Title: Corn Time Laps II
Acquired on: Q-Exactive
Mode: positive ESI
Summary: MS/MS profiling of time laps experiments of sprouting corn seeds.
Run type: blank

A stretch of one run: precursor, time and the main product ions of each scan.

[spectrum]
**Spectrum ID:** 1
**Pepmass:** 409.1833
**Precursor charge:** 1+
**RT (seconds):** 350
89.042 ... 31, 116.053 ... 711, 172.115 ... 999
204.087 ... 210

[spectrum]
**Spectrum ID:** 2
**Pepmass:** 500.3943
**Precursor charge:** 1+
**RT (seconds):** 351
177.091 ... 231, 195.101 ... 278, 223.097 ... 765
241.107 ... 999, 500.394 ... 55

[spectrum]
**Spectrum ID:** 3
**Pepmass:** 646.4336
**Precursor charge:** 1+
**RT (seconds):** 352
189.127 ... 29, 211.880 ... 16, 216.138 ... 78
223.097 ... 19, 225.112 ... 62, 234.149 ... 90
239.091 ... 23, 241.191 ... 18, 244.133 ... 38
257.101 ... 95, 262.143 ... 65, 280.154 ... 127
285.133 ... 87, 298.164 ... 23, 346.670 ... 17
414.262 ... 39, 474.282 ... 97, 485.092 ... 19
526.383 ... 22, 549.857 ... 18, 586.408 ... 174
646.429 ... 999

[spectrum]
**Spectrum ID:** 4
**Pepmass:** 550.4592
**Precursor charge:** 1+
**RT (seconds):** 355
95.928 ... 119, 99.005 ... 121, 99.105 ... 97
219.186 ... 999, 235.181 ... 136, 263.175 ... 630
264.160 ... 147, 291.170 ... 711, 309.180 ... 458
315.902 ... 132, 427.296 ... 154, 493.777 ... 162

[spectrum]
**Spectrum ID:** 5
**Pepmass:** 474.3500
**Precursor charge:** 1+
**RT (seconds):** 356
155.071 ... 201, 169.050 ... 229, 169.086 ... 79
173.081 ... 116, 183.065 ... 85, 197.082 ... 210
215.091 ... 83, 474.354 ... 999

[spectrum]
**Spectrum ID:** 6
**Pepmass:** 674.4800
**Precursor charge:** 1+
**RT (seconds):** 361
165.091 ... 30, 193.086 ... 311, 211.097 ... 113
221.082 ... 177, 239.091 ... 999, 255.939 ... 23
257.102 ... 500, 294.133 ... 48, 313.165 ... 202
315.906 ... 30, 369.229 ... 31, 421.258 ... 48

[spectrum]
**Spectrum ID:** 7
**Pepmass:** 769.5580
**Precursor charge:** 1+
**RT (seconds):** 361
148.112 ... 21, 205.082 ... 22, 215.142 ... 21
242.154 ... 280, 243.138 ... 109, 244.170 ... 21
252.138 ... 22, 260.164 ... 204, 261.149 ... 29
270.149 ... 244, 288.159 ... 468, 298.143 ... 40
306.170 ... 303, 316.155 ... 218, 334.165 ... 968
352.176 ... 999, 362.232 ... 43, 408.237 ... 397
447.347 ... 26, 464.302 ... 23, 537.058 ... 22
596.653 ... 20

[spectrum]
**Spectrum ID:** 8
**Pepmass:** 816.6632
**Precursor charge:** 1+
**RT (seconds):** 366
109.101 ... 60, 262.252 ... 487, 263.237 ... 72
270.069 ... 58, 280.263 ... 346, 298.273 ... 89
360.896 ... 64, 618.583 ... 83, 636.592 ... 999
654.604 ... 189, 698.031 ... 57

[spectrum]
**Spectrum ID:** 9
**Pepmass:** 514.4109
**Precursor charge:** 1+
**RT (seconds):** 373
109.065 ... 422, 181.050 ... 999, 192.973 ... 54
199.060 ... 224, 255.122 ... 75, 279.039 ... 55
416.153 ... 53, 416.680 ... 55, 428.860 ... 53
448.172 ... 56, 514.418 ... 735

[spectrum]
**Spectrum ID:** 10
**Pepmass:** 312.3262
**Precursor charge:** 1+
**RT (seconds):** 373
89.060 ... 64, 90.977 ... 290, 107.967 ... 302
158.964 ... 57, 173.923 ... 44, 201.126 ... 47
239.148 ... 78, 302.058 ... 63, 312.325 ... 999

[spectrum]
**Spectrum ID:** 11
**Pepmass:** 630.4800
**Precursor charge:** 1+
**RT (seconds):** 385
90.976 ... 59, 94.063 ... 34, 102.907 ... 32
123.080 ... 41, 138.063 ... 33, 141.055 ... 41
149.059 ... 40, 151.075 ... 353, 167.070 ... 79
169.050 ... 404, 169.085 ... 64, 195.065 ... 359
197.080 ... 325, 223.062 ... 290, 241.070 ... 999
259.081 ... 45, 287.202 ... 36, 297.133 ... 326
315.143 ... 59

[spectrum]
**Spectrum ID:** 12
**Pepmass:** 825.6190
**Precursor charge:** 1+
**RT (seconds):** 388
116.017 ... 29, 225.130 ... 36, 242.154 ... 187
243.138 ... 38, 244.169 ... 44, 260.165 ... 158
270.148 ... 221, 272.165 ... 55, 279.158 ... 39
288.159 ... 305, 306.169 ... 319, 316.153 ... 189
334.165 ... 830, 352.175 ... 999

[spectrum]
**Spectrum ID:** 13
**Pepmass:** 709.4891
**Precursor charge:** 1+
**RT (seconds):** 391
134.982 ... 480, 433.483 ... 61, 575.508 ... 101
597.487 ... 372, 603.707 ... 59, 641.513 ... 999

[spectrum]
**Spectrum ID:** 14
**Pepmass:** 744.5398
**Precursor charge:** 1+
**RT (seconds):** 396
84.112 ... 28, 88.923 ... 27, 124.002 ... 28
244.133 ... 40, 251.092 ... 35, 252.094 ... 64
262.144 ... 27, 308.148 ... 44, 460.264 ... 39
572.395 ... 112, 632.411 ... 43, 675.307 ... 31
684.515 ... 119, 744.540 ... 999

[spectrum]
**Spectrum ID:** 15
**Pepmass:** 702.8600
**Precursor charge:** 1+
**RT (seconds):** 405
77.985 ... 26, 90.977 ... 400, 96.014 ... 27
101.922 ... 28, 111.013 ... 30, 124.160 ... 30
158.964 ... 484, 222.827 ... 30, 226.952 ... 999
226.974 ... 39, 294.938 ... 55, 300.681 ... 36
362.925 ... 212, 430.912 ... 42, 567.800 ... 34
692.915 ... 36

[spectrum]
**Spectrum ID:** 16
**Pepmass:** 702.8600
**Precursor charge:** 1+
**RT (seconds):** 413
77.097 ... 24, 90.977 ... 442, 106.852 ... 27
136.162 ... 24, 158.964 ... 523, 176.208 ... 26
224.037 ... 25, 226.952 ... 999, 294.937 ... 31
306.363 ... 31, 362.927 ... 194, 430.917 ... 34
511.187 ... 33, 599.370 ... 31

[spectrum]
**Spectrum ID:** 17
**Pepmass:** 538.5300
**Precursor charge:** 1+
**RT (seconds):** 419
281.295 ... 261, 282.275 ... 746, 283.282 ... 999
285.299 ... 40, 299.305 ... 199, 300.309 ... 228

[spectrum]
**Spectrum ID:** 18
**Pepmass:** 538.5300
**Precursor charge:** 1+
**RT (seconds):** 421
181.783 ... 21, 281.295 ... 247, 282.275 ... 750
282.302 ... 137, 283.282 ... 999, 284.294 ... 35
285.298 ... 97, 286.301 ... 29, 299.306 ... 185
300.307 ... 232, 432.800 ... 26

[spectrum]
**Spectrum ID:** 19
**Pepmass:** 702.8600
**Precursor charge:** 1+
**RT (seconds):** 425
90.977 ... 314, 109.038 ... 23, 158.964 ... 484
215.873 ... 22, 226.952 ... 999, 294.937 ... 30
362.927 ... 163, 430.913 ... 49, 462.408 ... 25
597.788 ... 25, 631.500 ... 26

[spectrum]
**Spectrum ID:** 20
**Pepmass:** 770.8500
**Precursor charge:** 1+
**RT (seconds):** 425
90.977 ... 386, 150.134 ... 42, 158.964 ... 475
183.880 ... 34, 226.930 ... 62, 226.951 ... 999
244.972 ... 36, 362.923 ... 237, 430.912 ... 134

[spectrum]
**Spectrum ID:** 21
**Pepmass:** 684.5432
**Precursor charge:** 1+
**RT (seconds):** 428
125.024 ... 54, 149.060 ... 591, 177.055 ... 97
181.069 ... 50, 193.050 ... 88, 221.045 ... 463
239.055 ... 999, 257.066 ... 184, 295.118 ... 100
313.125 ... 73, 348.126 ... 48, 356.116 ... 44
572.707 ... 53

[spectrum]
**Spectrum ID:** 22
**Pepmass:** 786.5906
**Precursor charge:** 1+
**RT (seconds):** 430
184.073 ... 542, 265.769 ... 67, 674.461 ... 241
681.571 ... 66, 786.584 ... 999

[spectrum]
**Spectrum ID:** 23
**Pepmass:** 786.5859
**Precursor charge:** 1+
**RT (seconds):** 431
86.097 ... 59, 184.073 ... 666, 190.165 ... 72
606.901 ... 66, 674.467 ... 102, 686.846 ... 68
786.588 ... 999

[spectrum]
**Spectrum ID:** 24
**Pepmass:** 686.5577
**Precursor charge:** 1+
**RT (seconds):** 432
91.007 ... 23, 123.080 ... 55, 141.054 ... 44
151.075 ... 279, 167.070 ... 65, 169.050 ... 400
169.086 ... 120, 179.071 ... 64, 195.065 ... 371
197.081 ... 311, 223.060 ... 285, 241.071 ... 999
259.080 ... 34, 297.132 ... 226, 315.143 ... 62

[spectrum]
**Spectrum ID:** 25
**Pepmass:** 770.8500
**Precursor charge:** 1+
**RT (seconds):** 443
78.057 ... 24, 84.930 ... 28, 90.977 ... 332
147.867 ... 32, 158.964 ... 382, 208.221 ... 25
226.952 ... 999, 246.992 ... 27, 262.252 ... 46
303.165 ... 31, 362.926 ... 163, 374.315 ... 33
430.915 ... 49

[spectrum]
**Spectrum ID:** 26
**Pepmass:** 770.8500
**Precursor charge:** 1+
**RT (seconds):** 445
90.977 ... 346, 158.964 ... 461, 221.912 ... 32
226.952 ... 999, 262.251 ... 56, 362.927 ... 283
380.950 ... 33, 430.912 ... 62, 754.724 ... 37

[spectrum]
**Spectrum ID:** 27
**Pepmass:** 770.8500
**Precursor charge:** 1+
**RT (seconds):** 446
90.977 ... 341, 158.964 ... 625, 226.931 ... 54
226.952 ... 999, 242.247 ... 33, 250.908 ... 34
362.927 ... 153, 413.017 ... 41, 430.915 ... 37
590.709 ... 36, 714.509 ... 41

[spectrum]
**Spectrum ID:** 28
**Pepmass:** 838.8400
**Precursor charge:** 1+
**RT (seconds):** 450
90.977 ... 230, 158.964 ... 458, 218.200 ... 44
223.773 ... 38, 226.952 ... 999, 362.926 ... 196
430.914 ... 185, 823.413 ... 46

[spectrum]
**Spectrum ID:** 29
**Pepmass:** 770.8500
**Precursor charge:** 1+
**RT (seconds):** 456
90.977 ... 298, 158.964 ... 495, 226.952 ... 999
294.937 ... 48, 362.927 ... 198, 394.814 ... 31
430.912 ... 51, 589.405 ... 31

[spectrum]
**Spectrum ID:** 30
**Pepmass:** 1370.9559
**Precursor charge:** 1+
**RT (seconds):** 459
311.218 ... 54, 383.142 ... 120, 439.203 ... 363
447.862 ... 63, 461.916 ... 68, 495.265 ... 999
551.327 ... 543, 568.479 ... 55, 607.392 ... 589
663.455 ... 929, 733.600 ... 57

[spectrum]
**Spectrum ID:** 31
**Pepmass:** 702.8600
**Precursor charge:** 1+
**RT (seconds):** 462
90.977 ... 416, 158.964 ... 531, 226.952 ... 999
294.938 ... 51, 362.927 ... 186, 430.914 ... 49

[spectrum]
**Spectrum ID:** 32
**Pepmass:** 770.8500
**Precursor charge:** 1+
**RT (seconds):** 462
90.977 ... 383, 158.964 ... 494, 226.952 ... 999
294.938 ... 46, 362.926 ... 222, 430.914 ... 102

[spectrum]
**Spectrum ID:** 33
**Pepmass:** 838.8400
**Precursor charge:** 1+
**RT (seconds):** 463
90.977 ... 278, 158.964 ... 420, 207.999 ... 46
216.923 ... 34, 226.952 ... 999, 294.939 ... 62
362.926 ... 278, 430.914 ... 225
